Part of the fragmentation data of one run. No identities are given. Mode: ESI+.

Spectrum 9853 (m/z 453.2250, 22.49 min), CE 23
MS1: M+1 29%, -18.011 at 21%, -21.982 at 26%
453.2251 100
228.9618 37
228.9750 21
164.9211 21
427.2700 18
361.8059 17
396.2368 16
79.0342 16
198.0903 16
367.7924 16
166.9908 16
386.9426 16
221.0238 15
197.9828 15
222.2575 15

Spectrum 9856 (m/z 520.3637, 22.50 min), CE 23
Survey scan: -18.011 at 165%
202.0780 100
345.2943 14
337.1260 14
100.9475 14
74.8979 14
91.0802 13
185.1479 13

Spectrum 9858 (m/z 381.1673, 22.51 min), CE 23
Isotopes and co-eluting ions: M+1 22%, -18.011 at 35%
381.1671 100
202.0775 21
203.0823 5
136.0095 4
149.8632 4
164.9208 4
121.0632 3
265.7289 3
347.0345 3

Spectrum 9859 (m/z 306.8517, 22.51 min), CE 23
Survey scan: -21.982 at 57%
306.8519 100
164.9205 98
202.0776 54
208.9574 10
227.2039 8
156.0277 8
113.0158 8
174.8618 7
203.0833 7

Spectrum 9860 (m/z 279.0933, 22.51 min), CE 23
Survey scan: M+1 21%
279.0930 100
202.0773 37
228.9717 10
203.0823 8
75.0247 8
256.9687 8
266.2469 8
177.9297 8
228.9597 7
197.1922 7
144.8639 7
60.9454 7
115.9785 7

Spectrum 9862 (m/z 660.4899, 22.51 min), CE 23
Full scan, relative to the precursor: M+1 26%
202.0774 100
103.9145 21
309.2729 20
190.8475 19
122.0808 18
146.0359 17
83.8900 17
165.9750 17
420.7986 17

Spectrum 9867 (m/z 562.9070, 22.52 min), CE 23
202.0775 100
458.1538 26
124.0357 25
543.2213 21

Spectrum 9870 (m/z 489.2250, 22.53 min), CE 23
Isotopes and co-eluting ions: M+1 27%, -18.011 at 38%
489.2252 100
202.0776 25
137.8504 4
163.0163 3

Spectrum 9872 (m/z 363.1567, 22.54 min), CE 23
363.1560 100
202.0780 58
318.7925 50
291.8044 38
336.8049 23
228.9685 21
319.8002 20
62.9279 16
91.9380 12
130.8880 12
88.9782 12
54.0283 12

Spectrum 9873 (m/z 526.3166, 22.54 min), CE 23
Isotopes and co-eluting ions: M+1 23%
202.0779 100
228.9632 22
466.6670 18
317.7570 17
276.0725 16
178.8822 15
103.0463 15

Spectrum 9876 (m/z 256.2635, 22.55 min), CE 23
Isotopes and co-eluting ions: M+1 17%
256.2632 100
256.1840 1

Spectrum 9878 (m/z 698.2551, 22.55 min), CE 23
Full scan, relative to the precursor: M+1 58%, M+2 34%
369.1232 100
327.3680 88
194.9115 87
158.8287 84
621.8514 84
281.2506 81
335.7922 79
221.0864 79
337.3143 75
199.9478 75

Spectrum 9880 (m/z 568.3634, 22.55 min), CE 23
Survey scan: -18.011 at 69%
351.1791 100
263.2909 85
200.2515 79
461.2908 76
565.7264 74

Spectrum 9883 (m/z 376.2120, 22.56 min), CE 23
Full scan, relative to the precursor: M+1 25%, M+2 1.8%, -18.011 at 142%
376.2128 100
306.3791 69
260.9809 63
111.0194 57
70.0184 56
295.1899 55

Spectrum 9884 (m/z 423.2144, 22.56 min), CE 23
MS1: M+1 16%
423.2138 100
228.9700 5
70.9245 4
312.1333 4
363.7901 4
247.7416 4
194.0006 4
54.0816 4

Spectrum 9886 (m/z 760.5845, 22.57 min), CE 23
299.0618 100
505.1053 59
300.0621 51
431.0880 50
301.0603 49
417.0351 48
281.0507 33
429.0897 29
184.0735 29
359.0299 29
355.0703 26
221.0851 26
430.0905 24
415.0366 23
357.0676 22
225.0434 21
360.0281 20
504.1054 19
341.0181 18
164.9212 17
361.0261 17
202.0894 17

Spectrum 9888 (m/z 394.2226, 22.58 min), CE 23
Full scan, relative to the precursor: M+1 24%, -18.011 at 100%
228.9674 100
170.2154 70
200.1161 60
250.9463 60
58.0054 54
59.8910 53
71.9107 50

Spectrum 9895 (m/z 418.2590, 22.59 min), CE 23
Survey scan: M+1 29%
202.0895 100
370.1451 59
82.0121 58
244.7796 52
290.0151 50
355.2089 50
197.0520 47

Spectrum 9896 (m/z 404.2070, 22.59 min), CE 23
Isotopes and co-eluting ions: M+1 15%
88.9782 100
157.9785 81
240.8815 67
243.2715 66
324.7490 64
111.0826 63
324.7733 62
118.1219 61
65.0611 61
147.8324 57
114.8743 57

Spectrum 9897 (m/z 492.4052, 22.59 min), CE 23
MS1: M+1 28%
202.0895 100
228.9600 90
292.7261 64
88.9783 60
75.0374 54

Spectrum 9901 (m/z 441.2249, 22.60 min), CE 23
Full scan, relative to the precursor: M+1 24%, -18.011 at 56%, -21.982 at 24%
441.2243 100
228.9686 4
105.1458 3
228.9558 3
218.2579 3
130.9033 2
71.9660 2
132.9663 2
163.8225 2

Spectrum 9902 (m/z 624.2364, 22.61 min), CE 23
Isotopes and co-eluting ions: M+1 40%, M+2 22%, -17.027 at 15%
250.9030 100
544.1164 99
150.0397 98
132.8486 84
147.1048 83

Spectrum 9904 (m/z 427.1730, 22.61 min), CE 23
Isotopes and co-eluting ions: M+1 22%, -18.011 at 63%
427.1718 100
202.0895 21
247.8211 11
191.8188 11
247.8376 11
374.0488 11

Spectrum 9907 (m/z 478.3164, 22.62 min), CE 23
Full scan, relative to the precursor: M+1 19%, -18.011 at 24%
58.7564 100
55.6033 98
52.6835 96
75.2329 96
102.8451 91
243.7116 91
129.3977 90
57.1636 86
116.5572 86
51.5184 86
81.1546 84
88.9173 82

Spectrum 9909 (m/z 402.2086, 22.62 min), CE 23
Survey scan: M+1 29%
202.0660 100
87.9554 50
303.9857 50
70.0467 44

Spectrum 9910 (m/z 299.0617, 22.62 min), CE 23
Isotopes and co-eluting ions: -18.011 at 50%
225.1271 100
193.0181 35
144.1111 35
95.9287 34
105.9924 34
299.0641 34

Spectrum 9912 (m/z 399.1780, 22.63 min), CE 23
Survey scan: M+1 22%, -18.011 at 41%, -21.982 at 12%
399.1776 100
203.0853 6
228.9669 2
84.0461 1

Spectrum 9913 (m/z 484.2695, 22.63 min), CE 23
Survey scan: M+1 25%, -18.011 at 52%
484.2760 100
228.9664 25
329.1367 18
127.0246 18
134.1582 18
209.9556 18
126.8352 18
164.9210 17
228.1266 17
57.9612 16
192.1962 16
75.0101 15
333.2493 15

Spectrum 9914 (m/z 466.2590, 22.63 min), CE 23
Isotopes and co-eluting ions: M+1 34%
228.9671 100
183.1930 92
109.8581 77
237.7360 75

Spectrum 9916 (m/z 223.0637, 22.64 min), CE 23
223.0637 100
105.0868 25
180.0874 23
67.9151 21

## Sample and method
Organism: Homo sapiens
MS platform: Thermo Orbitrap Exploris 240
Preparation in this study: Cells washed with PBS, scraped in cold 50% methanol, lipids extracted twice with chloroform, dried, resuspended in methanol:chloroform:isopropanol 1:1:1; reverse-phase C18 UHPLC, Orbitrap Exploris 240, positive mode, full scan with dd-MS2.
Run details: treatment: HCMV infection (TB40/E-GFP); time: 24 hours post infection; strain: HFF-hTERT fibroblasts; material: cultured fibroblast cells; chromatography: Reversed phase; Phenomenex Kinetex C18 (100 x 2.1mm,2.6um)
Dataset: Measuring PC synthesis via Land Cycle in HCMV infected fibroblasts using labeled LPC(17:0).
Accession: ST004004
